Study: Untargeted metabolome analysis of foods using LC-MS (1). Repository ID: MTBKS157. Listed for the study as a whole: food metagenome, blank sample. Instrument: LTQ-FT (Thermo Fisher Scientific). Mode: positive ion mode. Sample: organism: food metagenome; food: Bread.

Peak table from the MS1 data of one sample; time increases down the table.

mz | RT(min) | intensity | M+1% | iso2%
535.200 | 19.76 | 3.5e4 | 21 | -
252.108 | 19.82 | 6.2e4 | 28 | -
635.178 | 19.93 | 2.8e4 | 32 | 9
329.084 | 19.93 | 2.4e4 | - | -
671.199 | 19.99 | 2.7e4 | 24 | -
365.105 | 20.24 | 3.8e4 | 14 | -
707.221 | 20.52 | 2.9e4 | - | -
522.202 | 20.56 | 2.2e4 | 20 | -
360.150 | 20.59 | 3.6e4 | 14 | -
407.115 | 21.09 | 3.2e4 | 15 | -
268.104 | 21.79 | 4.6e4 | - | -
268.104 | 21.96 | 5.8e4 | 10 | -
1152.403 | 24.16 | 5.2e4 | 50 | 22
442.006 | 24.23 | 2.7e4 | - | -
441.756 | 24.26 | 2.5e4 | 40 | -
433.133 | 24.51 | 2.2e4 | - | -
576.298 | 24.54 | 4.1e4 | 21 | -
289.089 | 24.76 | 3.4e4 | 14 | -
555.189 | 24.80 | 9.9e4 | 20 | 3
284.134 | 24.83 | 3.6e4 | 11 | -
298.114 | 25.06 | 5.0e4 | 11 | -
485.187 | 26.19 | 4.7e4 | 22 | 3
243.097 | 26.19 | 4.6e4 | 9 | -
461.210 | 28.09 | 2.8e4 | 17 | -
220.118 | 28.15 | 2.3e4 | 10 | -
312.130 | 28.51 | 3.6e4 | 12 | -
498.788 | 28.63 | 3.5e4 | - | -
498.537 | 28.67 | 3.5e4 | 54 | -
577.692 | 29.23 | 2.3e4 | - | -
577.491 | 29.27 | 3.0e4 | - | -
545.281 | 29.27 | 2.6e4 | - | -
544.881 | 29.27 | 2.5e4 | 12 | -
512.470 | 29.30 | 7.4e4 | 7 | -
545.081 | 29.30 | 4.4e4 | - | -
681.100 | 29.30 | 4.3e4 | - | -
680.849 | 29.30 | 2.7e4 | 102 | -
640.336 | 29.34 | 9.0e4 | 115 | -
513.072 | 29.34 | 4.1e4 | - | -
641.087 | 29.34 | 4.1e4 | - | -
512.871 | 29.37 | 9.2e4 | - | -
480.059 | 29.37 | 7.2e4 | 6 | -
480.260 | 29.40 | 9.8e4 | - | -
799.429 | 29.40 | 3.9e4 | 97 | -
448.451 | 29.40 | 2.3e4 | - | -
600.575 | 29.43 | 6.7e4 | - | -
448.251 | 29.46 | 8.1e4 | - | -
480.060 | 29.46 | 6.6e4 | 7 | -
480.461 | 29.46 | 5.1e4 | - | -
559.545 | 29.46 | 3.4e4 | - | -
480.661 | 29.46 | 2.3e4 | - | -
612.076 | 29.62 | 2.5e4 | 42 | -
587.095 | 29.62 | 2.3e4 | - | -
470.027 | 29.65 | 7.6e4 | 39 | -
470.278 | 29.65 | 6.6e4 | - | -
626.366 | 29.65 | 2.7e4 | 98 | -
425.041 | 29.69 | 6.3e4 | - | -
571.562 | 29.69 | 3.8e4 | - | -
425.241 | 29.69 | 3.6e4 | - | -
571.311 | 29.69 | 3.3e4 | 75 | -
531.551 | 29.69 | 2.7e4 | - | -
376.423 | 29.69 | 2.5e4 | - | -
530.798 | 29.72 | 1.1e5 | 69 | -
424.840 | 29.72 | 5.0e4 | - | -
707.396 | 29.72 | 2.5e4 | 140 | -
588.705 | 30.03 | 2.2e4 | - | -
588.504 | 30.07 | 2.8e4 | - | -
496.020 | 30.48 | 2.8e4 | 55 | -
496.271 | 30.48 | 2.7e4 | - | -
531.108 | 31.14 | 2.8e4 | - | -
530.707 | 31.14 | 2.3e4 | - | -
530.907 | 31.17 | 2.7e4 | - | -
610.664 | 31.25 | 4.2e4 | - | -
610.864 | 31.25 | 3.8e4 | - | -
610.463 | 31.25 | 2.6e4 | 26 | -
611.064 | 31.25 | 2.5e4 | - | -
588.298 | 31.32 | 4.5e4 | 22 | -
450.160 | 31.35 | 2.2e4 | 27 | -
296.135 | 31.40 | 8.3e4 | 12 | -
336.213 | 31.69 | 2.5e4 | 30 | -
474.173 | 31.83 | 5.9e4 | 19 | -
555.303 | 31.83 | 2.7e4 | - | -
555.053 | 31.83 | 2.6e4 | 65 | -
750.351 | 31.93 | 2.3e4 | 39 | 14
618.327 | 32.04 | 3.9e4 | 103 | -
610.634 | 32.04 | 2.3e4 | 77 | -
605.846 | 32.07 | 2.6e4 | 52 | -
563.520 | 32.21 | 4.2e4 | - | -
591.307 | 32.21 | 2.8e4 | 76 | -
476.884 | 32.24 | 7.5e4 | - | -
476.683 | 32.24 | 5.8e4 | - | -
595.602 | 32.24 | 4.8e4 | 85 | -
563.721 | 32.24 | 3.6e4 | - | -
551.045 | 32.24 | 3.0e4 | 35 | -
477.285 | 32.24 | 2.3e4 | - | -
595.853 | 32.28 | 5.0e4 | 39 | -
477.085 | 32.28 | 4.3e4 | - | -
591.557 | 32.28 | 3.3e4 | - | -
550.794 | 32.35 | 3.0e4 | 87 | -
551.045 | 32.38 | 2.5e4 | - | -
511.033 | 32.41 | 2.5e4 | - | -
